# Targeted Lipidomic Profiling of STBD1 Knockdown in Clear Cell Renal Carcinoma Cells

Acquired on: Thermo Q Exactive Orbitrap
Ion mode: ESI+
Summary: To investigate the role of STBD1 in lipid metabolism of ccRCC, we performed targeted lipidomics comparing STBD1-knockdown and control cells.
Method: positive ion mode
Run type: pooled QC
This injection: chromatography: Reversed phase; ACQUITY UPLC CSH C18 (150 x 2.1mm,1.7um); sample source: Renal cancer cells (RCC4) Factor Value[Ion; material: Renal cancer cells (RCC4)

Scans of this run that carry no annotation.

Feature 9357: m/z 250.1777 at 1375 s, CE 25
+++ 20-100%: 250.1780
++ 5-20%: 80.1056, 147.8542, 241.9876

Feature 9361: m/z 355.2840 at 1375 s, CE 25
+++ 20-100%: 85.0657, 117.9394, 148.0174, 274.0852, 355.2831

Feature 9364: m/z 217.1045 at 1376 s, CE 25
+++ 20-100%: 80.9483, 217.1051
++ 5-20%: 90.9773, 128.1074

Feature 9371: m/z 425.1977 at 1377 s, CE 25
+++ 20-100%: 88.1128, 90.9772, 102.1280, 120.0409, 220.9345, 293.8485, 346.6640

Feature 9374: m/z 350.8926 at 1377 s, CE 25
+++ 20-100%: 90.9772, 91.6002, 95.4996, 97.4810, 129.6973, 169.3472, 185.7651, 220.9346

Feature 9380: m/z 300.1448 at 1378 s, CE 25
+++ 20-100%: 300.1448
++ 5-20%: 97.4803
+ 0-5%: 78.7131, 87.4228, 95.4137, 104.0373, 147.5817, 265.2172

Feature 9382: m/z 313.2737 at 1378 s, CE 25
+++ 20-100%: 95.0862, 99.9168, 109.1009, 228.1117, 244.8708, 299.9621, 307.3087, 313.2732

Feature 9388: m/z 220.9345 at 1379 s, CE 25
+++ 20-100%: 90.9773
++ 5-20%: 111.0810, 177.8780

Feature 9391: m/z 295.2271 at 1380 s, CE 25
+++ 20-100%: 95.0862, 110.0027, 137.0591, 164.9203, 238.8978, 266.8930, 277.2145, 295.2268

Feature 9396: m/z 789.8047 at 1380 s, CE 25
+++ 20-100%: 578.9758, 789.8010
++ 5-20%: 104.9789, 134.9535, 262.7127, 330.0995, 579.0586

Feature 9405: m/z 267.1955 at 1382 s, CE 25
+++ 20-100%: 81.0949, 147.1164, 164.9304, 184.0838, 267.1947

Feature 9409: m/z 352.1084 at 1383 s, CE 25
+++ 20-100%: 102.1283
++ 5-20%: 152.1318
+ 0-5%: 201.0135, 230.2411, 256.0767

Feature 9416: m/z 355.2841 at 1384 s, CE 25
+++ 20-100%: 91.7217, 95.4109, 97.4827, 224.7200, 355.2831

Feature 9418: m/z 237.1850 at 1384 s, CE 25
+++ 20-100%: 81.0702, 95.0858, 121.1014, 237.1842

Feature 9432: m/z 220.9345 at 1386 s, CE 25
+++ 20-100%: 90.9773
++ 5-20%: 95.2731, 97.4810, 110.2448, 203.1791

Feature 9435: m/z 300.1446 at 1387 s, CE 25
+++ 20-100%: 300.1446
++ 5-20%: 182.0578, 223.9164, 261.9392, 283.1752

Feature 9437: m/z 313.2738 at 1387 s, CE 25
+++ 20-100%: 78.1629, 97.4811, 116.4699, 134.6785, 186.9119, 223.0078, 240.3809, 299.4454, 313.2717

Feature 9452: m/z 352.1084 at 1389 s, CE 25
+++ 20-100%: 102.1283
+ 0-5%: 96.8962, 293.9905

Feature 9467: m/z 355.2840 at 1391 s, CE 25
+++ 20-100%: 84.1757, 97.4839, 142.0206, 205.5621, 355.2800

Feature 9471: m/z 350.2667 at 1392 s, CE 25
+++ 20-100%: 90.9775, 158.1797, 250.2357, 284.8199, 304.2608, 350.2657

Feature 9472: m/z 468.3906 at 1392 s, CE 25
+++ 20-100%: 89.0602, 121.1594, 133.0869, 283.1751

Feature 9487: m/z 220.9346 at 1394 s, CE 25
+++ 20-100%: 90.9772
++ 5-20%: 88.5942, 97.4784, 97.4841, 105.7585

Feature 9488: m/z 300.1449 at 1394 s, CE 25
+++ 20-100%: 300.1448
++ 5-20%: 139.8763, 186.1037, 239.2927
+ 0-5%: 119.8898

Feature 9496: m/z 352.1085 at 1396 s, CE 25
+++ 20-100%: 102.1283
+ 0-5%: 109.9371, 259.9784

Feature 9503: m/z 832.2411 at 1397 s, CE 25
+++ 20-100%: 77.9985, 187.8565, 218.8558, 223.2121, 299.0634, 355.0701, 470.1127, 529.1017, 582.4670, 603.5556

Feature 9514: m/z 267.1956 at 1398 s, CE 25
+++ 20-100%: 81.0706, 149.1332, 231.1749, 238.9014, 267.1950

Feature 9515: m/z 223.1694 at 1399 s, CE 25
+++ 20-100%: 81.0709, 85.9487, 119.0848, 164.9306, 205.1591, 223.1687

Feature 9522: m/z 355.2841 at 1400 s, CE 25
+++ 20-100%: 97.1021, 109.1017, 112.1004, 332.9172, 355.2816

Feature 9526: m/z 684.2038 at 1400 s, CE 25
+++ 20-100%: 200.8337, 258.2636, 306.1268, 355.0680, 359.0293, 429.0872, 643.5649

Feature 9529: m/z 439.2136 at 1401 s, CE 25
+++ 20-100%: 88.1128, 102.1283
++ 5-20%: 152.1736, 169.1855
